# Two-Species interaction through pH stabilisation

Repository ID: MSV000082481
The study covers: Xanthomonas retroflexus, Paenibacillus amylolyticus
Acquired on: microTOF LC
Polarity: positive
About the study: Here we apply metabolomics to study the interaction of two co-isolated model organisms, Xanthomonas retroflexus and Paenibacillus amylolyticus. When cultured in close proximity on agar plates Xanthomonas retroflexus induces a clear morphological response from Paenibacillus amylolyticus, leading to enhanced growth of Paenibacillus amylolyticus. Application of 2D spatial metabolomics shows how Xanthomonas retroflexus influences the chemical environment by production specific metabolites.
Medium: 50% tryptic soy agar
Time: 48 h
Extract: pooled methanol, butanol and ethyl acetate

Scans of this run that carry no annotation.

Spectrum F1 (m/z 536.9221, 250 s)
120.082,17.30
129.102,50.59
136.076,16.59
169.135,26.64
183.150,8.57
195.111,11.07
197.130,22.69
215.121,14.37
217.135,30.08
226.157,58.94
227.154,10.16
233.120,12.50
240.136,24.84
241.126,17.42
245.130,26.12
258.145,13.73
261.118,13.01
263.141,100.00
264.144,13.13
313.189,8.14
320.158,9.09
326.173,12.85
355.196,13.85
358.155,8.73
360.193,8.49
371.183,12.85
389.195,23.65
390.199,9.84

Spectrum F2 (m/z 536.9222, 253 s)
120.081,19.02
129.103,36.55
136.077,15.77
166.086,9.82
169.134,36.62
181.110,10.19
195.110,8.03
197.130,13.59
209.093,7.41
213.123,10.48
217.134,28.76
226.155,66.94
240.134,24.57
241.125,9.93
245.130,19.86
254.150,9.67
258.145,8.76
263.141,100.00
264.144,21.03
274.154,7.34
326.174,13.18
355.196,10.52
360.191,9.05
371.186,12.38
372.177,7.85
373.217,8.25
376.171,8.11
389.198,16.65

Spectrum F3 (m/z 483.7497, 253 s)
140.072,14.11
169.134,79.30
170.135,7.26
184.139,8.90
185.092,6.56
195.108,5.93
197.129,56.35
198.133,8.24
263.140,100.00
264.144,17.33
266.118,7.46
268.200,6.09
292.131,17.70
294.182,10.66
296.198,68.07
297.200,14.25
310.143,20.70
360.192,31.62
361.198,8.50
367.269,11.66
381.214,22.88
382.216,6.87
393.250,16.61
394.253,4.66
395.264,34.62
396.270,8.18
409.206,21.94
410.212,6.70

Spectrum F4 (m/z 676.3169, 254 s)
120.082,7.17
129.104,4.43
136.074,3.86
166.086,8.05
169.132,12.00
181.100,6.09
197.127,5.76
199.107,4.21
201.107,4.57
209.093,5.81
217.135,13.73
226.157,21.94
229.106,4.53
245.129,7.33
261.126,4.17
263.141,100.00
264.143,19.07
298.174,3.71
326.172,8.12
328.169,3.94
358.163,3.99
360.190,6.12
371.212,4.75
373.222,4.35
376.168,12.41
377.170,4.21
389.215,9.51
489.233,5.47

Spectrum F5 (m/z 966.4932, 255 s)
169.135,3.99
263.141,21.17
264.143,2.87
310.141,3.81
360.194,100.00
361.196,14.89
381.213,5.61
409.208,16.13
410.213,3.17
459.260,2.03
480.282,4.22
508.277,18.57
509.278,4.02
607.346,2.35

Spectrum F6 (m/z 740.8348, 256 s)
129.100,7.96
166.086,7.15
167.087,5.13
185.096,6.73
189.092,7.88
217.136,22.19
226.155,13.09
229.152,5.81
233.097,14.77
245.128,17.25
261.100,6.73
263.139,100.00
264.145,15.42
326.172,14.11
360.193,7.46
374.171,5.09
389.216,9.75
484.294,5.01
633.336,5.93
714.382,9.14

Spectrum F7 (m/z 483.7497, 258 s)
140.072,9.78
169.135,48.83
170.134,7.63
184.142,9.61
185.093,6.69
197.129,53.56
198.131,8.51
263.141,100.00
264.144,17.49
268.205,6.21
292.132,11.48
294.180,8.22
296.198,78.08
297.201,10.27
310.142,24.55
360.192,38.79
361.196,9.98
365.253,6.43
367.269,13.01
368.276,4.71
381.213,26.03
382.217,5.19
393.248,16.19
395.264,38.70
396.266,8.05
409.207,23.58
410.211,8.79
464.323,6.04

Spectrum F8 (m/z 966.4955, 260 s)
169.137,3.02
195.115,2.05
197.129,2.41
263.140,21.70
264.145,2.94
268.202,2.11
296.195,3.04
310.140,4.21
360.194,100.00
361.196,17.18
362.198,3.05
381.212,5.73
409.210,18.48
410.213,4.39
459.258,2.80
480.282,6.33
481.276,2.04
508.276,22.55
509.283,4.43
607.345,2.74

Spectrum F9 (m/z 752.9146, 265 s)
126.057,2.78
169.135,2.18
183.150,3.87
195.114,4.82
197.129,2.58
211.145,5.25
263.141,65.92
264.144,10.02
308.197,5.01
360.194,100.00
361.196,19.07
362.200,2.53
391.236,2.17
409.248,2.91
424.749,2.03
537.304,2.83
620.343,2.63
638.355,4.23
650.388,2.19

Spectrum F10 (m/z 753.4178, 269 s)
183.150,2.60
195.113,2.95
197.129,2.08
211.144,3.58
263.141,54.49
264.144,8.25
308.197,4.52
360.194,100.00
361.197,18.13
362.198,3.06
409.244,3.36
537.303,2.26
638.353,4.23
751.436,2.91

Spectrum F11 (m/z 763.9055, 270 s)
98.060,2.17
126.057,4.66
183.150,14.71
184.149,2.04
195.111,4.94
197.129,3.35
211.145,14.75
229.157,2.13
263.142,56.05
264.144,11.88
308.199,8.62
360.193,100.00
361.197,23.95
362.195,4.72
382.178,7.13
393.292,2.02
409.245,4.51
414.730,2.25
478.266,2.02
527.801,5.11
528.304,2.62
638.352,2.20
651.385,2.08
658.873,3.42
707.398,20.72
707.897,18.70
708.402,5.83
708.908,2.49

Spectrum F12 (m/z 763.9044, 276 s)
126.057,3.60
169.133,3.68
183.150,12.09
184.152,5.91
189.087,3.65
195.112,6.63
211.147,16.82
245.125,3.14
263.142,48.27
264.144,11.44
308.200,4.99
360.194,100.00
361.195,24.00
362.204,4.06
382.177,4.83
707.396,20.09
707.899,18.68
708.397,6.66
708.897,3.78
